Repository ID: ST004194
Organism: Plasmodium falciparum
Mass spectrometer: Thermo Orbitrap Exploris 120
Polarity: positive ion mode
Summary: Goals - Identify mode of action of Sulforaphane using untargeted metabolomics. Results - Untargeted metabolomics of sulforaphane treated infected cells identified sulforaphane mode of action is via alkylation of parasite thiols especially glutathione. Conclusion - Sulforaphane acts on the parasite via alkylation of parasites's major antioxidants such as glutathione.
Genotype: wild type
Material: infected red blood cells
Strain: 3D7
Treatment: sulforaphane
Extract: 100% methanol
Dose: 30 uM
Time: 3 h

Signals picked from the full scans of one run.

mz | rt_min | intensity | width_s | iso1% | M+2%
272.233 | 10.86 | 6.4e5 | 75 | - | -
226.180 | 10.86 | 3.1e5 | 15 | - | -
309.089 | 10.88 | 1.4e6 | 11 | - | -
198.089 | 10.88 | 1.1e6 | 15 | - | -
233.059 | 10.88 | 5.3e5 | 12 | - | -
276.119 | 10.88 | 5.2e5 | 7 | - | -
615.302 | 10.88 | 5.1e5 | 11 | - | -
638.160 | 10.88 | 3.5e5 | 10 | - | -
229.182 | 10.88 | 3.4e5 | 39 | - | -
826.263 | 10.88 | 2.9e5 | 5 | - | -
253.085 | 10.88 | 2.4e5 | 15 | - | -
595.177 | 10.89 | 1.2e6 | 10 | - | -
922.258 | 10.89 | 4.9e5 | 9 | 74 | 35
190.071 | 10.89 | 4.3e5 | 10 | - | -
383.150 | 10.89 | 3.5e5 | 11 | - | -
291.065 | 10.89 | 2.6e5 | 9 | - | -
212.089 | 10.91 | 5.4e5 | 12 | - | -
177.100 | 10.91 | 5.2e5 | 11 | - | -
308.106 | 10.91 | 4.3e5 | 10 | - | -
161.092 | 10.91 | 3.3e5 | 15 | - | -
641.318 | 10.91 | 3.3e5 | 12 | - | -
598.418 | 10.91 | 2.5e5 | 56 | - | -
296.172 | 10.92 | 1.6e6 | 13 | 13 | -
637.158 | 10.92 | 1.3e6 | 11 | - | -
311.090 | 10.92 | 6.3e5 | 12 | - | -
760.312 | 10.92 | 5.1e5 | 24 | - | -
855.225 | 10.92 | 4.7e5 | 5 | - | -
703.500 | 10.92 | 4.0e5 | 28 | - | -
446.323 | 10.92 | 3.7e5 | 44 | - | -
227.169 | 10.92 | 3.0e5 | 19 | - | -
233.077 | 10.94 | 6.2e5 | 9 | - | -
265.632 | 10.94 | 3.4e5 | 13 | - | -
343.153 | 10.95 | 1.8e6 | 7 | 17 | -
263.087 | 10.95 | 1.6e6 | 11 | - | -
134.045 | 10.95 | 5.0e5 | 8 | - | -
252.108 | 10.95 | 4.8e5 | 9 | - | -
213.090 | 10.95 | 4.0e5 | 15 | - | -
285.743 | 10.95 | 3.7e5 | 35 | - | -
246.145 | 10.95 | 3.5e5 | 10 | - | -
353.193 | 10.95 | 3.3e5 | 10 | - | -
614.181 | 10.95 | 2.6e5 | 38 | - | -
279.159 | 10.95 | 2.5e5 | 64 | - | -
86.060 | 10.97 | 1.2e6 | 11 | - | -
213.095 | 10.97 | 4.2e5 | 6 | - | -
308.145 | 10.97 | 4.2e5 | 7 | - | -
300.265 | 10.97 | 2.8e5 | 16 | - | -
513.139 | 10.98 | 1.4e6 | 6 | 12 | -
114.091 | 10.98 | 3.4e5 | 37 | - | -
114.055 | 10.98 | 2.6e5 | 9 | - | -
724.570 | 11.00 | 2.1e6 | 94 | 53 | 12
316.151 | 11.00 | 1.2e6 | 10 | - | -
306.130 | 11.00 | 1.2e6 | 15 | - | -
627.433 | 11.00 | 4.8e5 | 165 | - | -
587.280 | 11.00 | 4.7e5 | 6 | - | -
613.296 | 11.00 | 4.3e5 | 5 | - | -
433.310 | 11.00 | 2.9e5 | 45 | - | -
213.178 | 11.00 | 2.8e5 | 32 | - | -
229.182 | 11.00 | 2.6e5 | 4 | - | -
499.216 | 11.01 | 7.1e5 | 13 | - | -
217.129 | 11.01 | 7.1e5 | 10 | - | -
798.242 | 11.01 | 6.7e5 | 6 | - | -
384.115 | 11.01 | 6.7e5 | 15 | - | -
462.851 | 11.01 | 6.3e5 | 10 | - | -
355.223 | 11.01 | 4.5e5 | 14 | - | -
396.157 | 11.01 | 4.2e5 | 7 | - | -
799.243 | 11.03 | 1.6e6 | 16 | 48 | -
489.196 | 11.03 | 4.0e5 | 8 | - | -
674.223 | 11.03 | 3.9e5 | 6 | - | -
304.162 | 11.05 | 8.6e5 | 8 | - | -
372.249 | 11.05 | 6.3e5 | 11 | - | -
679.550 | 11.05 | 5.4e5 | 35 | - | -
367.119 | 11.05 | 4.4e5 | 4 | - | -
121.069 | 11.05 | 3.8e5 | 13 | - | -
286.151 | 11.05 | 2.5e5 | 6 | - | -
578.227 | 11.06 | 2.0e6 | 13 | - | -
184.083 | 11.06 | 2.0e6 | 16 | - | -
857.289 | 11.06 | 3.9e5 | 5 | - | -
491.299 | 11.06 | 3.3e5 | 10 | - | -
184.052 | 11.08 | 1.2e6 | 7 | - | -
855.225 | 11.08 | 4.0e5 | 7 | - | -
245.205 | 11.08 | 3.9e5 | 12 | - | -
132.072 | 11.09 | 1.0e6 | 13 | - | -
74.060 | 11.09 | 8.1e5 | 16 | - | -
592.162 | 11.09 | 4.5e5 | 11 | - | -
687.201 | 11.09 | 2.8e5 | 20 | - | -
641.738 | 11.11 | 7.5e5 | 7 | 52 | -
579.231 | 11.11 | 4.7e5 | 12 | - | -
98.984 | 11.11 | 4.0e5 | 16 | - | -
132.080 | 11.12 | 1.9e6 | 9 | - | -
733.271 | 11.12 | 9.0e5 | 9 | - | -
498.209 | 11.12 | 6.9e5 | 10 | - | -
286.591 | 11.14 | 1.2e6 | 8 | - | -
358.245 | 11.14 | 1.1e6 | 13 | - | -
184.090 | 11.14 | 1.1e6 | 6 | - | -
187.081 | 11.14 | 6.8e5 | 21 | - | -
133.133 | 11.14 | 5.6e5 | 8 | - | -
526.231 | 11.14 | 5.4e5 | 9 | - | -
222.029 | 11.14 | 2.8e5 | 11 | - | -
133.074 | 11.15 | 2.4e6 | 13 | - | -
584.413 | 11.15 | 1.7e6 | 10 | 49 | -
